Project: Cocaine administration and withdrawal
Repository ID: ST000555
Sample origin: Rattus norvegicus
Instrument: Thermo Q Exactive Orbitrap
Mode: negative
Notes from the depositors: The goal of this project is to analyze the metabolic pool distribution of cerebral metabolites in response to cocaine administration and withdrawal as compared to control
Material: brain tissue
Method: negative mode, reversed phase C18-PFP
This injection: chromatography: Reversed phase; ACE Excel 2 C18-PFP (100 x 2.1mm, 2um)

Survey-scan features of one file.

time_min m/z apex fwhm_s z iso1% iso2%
5.94 445.4 1.3e5 28 - - -
5.95 367.4 7.0e4 4 1 35 -
5.96 391.2 4.6e5 2 1 31 5
5.96 303.3 3.9e5 2 1 22 4
5.96 659.6 1.7e5 9 1 51 -
5.97 285.2 2.6e5 2 1 20 3
5.97 420.7 2.0e5 2 1 19 -
5.97 377.0 1.5e5 2 1 21 8
5.97 408.9 6.8e4 3 1 27 -
5.97 317.3 5.4e4 2 - - -
5.97 420.3 4.7e4 4 - - -
5.98 965.2 1.0e5 5 - - -
6.00 596.0 1.8e5 2 1 25 6
6.00 582.1 1.8e5 2 1 32 6
6.01 279.3 8.0e5 3 1 18 -
6.01 396.8 3.4e5 3 1 22 4
6.01 352.9 2.7e5 2 1 19 -
6.02 876.3 1.1e5 38 - - -
6.02 861.4 5.5e4 23 - - -
6.02 849.6 5.0e4 9 1 55 -
6.03 979.2 3.9e4 5 - - -
6.06 417.3 1.3e5 3 1 40 9
6.06 446.5 5.3e4 12 - - -
6.06 329.3 5.0e4 3 - - -
6.06 403.3 4.8e4 3 - - -
6.09 672.6 5.6e4 39 - - -
6.10 885.6 4.4e4 7 - - -
6.12 886.6 4.6e4 14 - - -
6.13 409.4 1.5e5 4 1 44 10
6.13 536.6 4.3e4 10 - - -
6.14 936.1 4.0e4 4 1 39 -
6.16 925.1 1.1e5 4 1 48 14
6.16 645.7 5.6e4 30 - - -
6.16 305.3 4.2e4 3 1 23 -
6.18 889.2 1.1e5 48 - - -
6.19 863.5 6.6e4 5 1 54 -
6.22 281.3 8.2e4 3 1 29 -
6.22 398.9 4.3e4 2 - - -
6.22 886.2 3.9e4 4 - - -
6.27 400.9 5.8e4 4 1 8 -
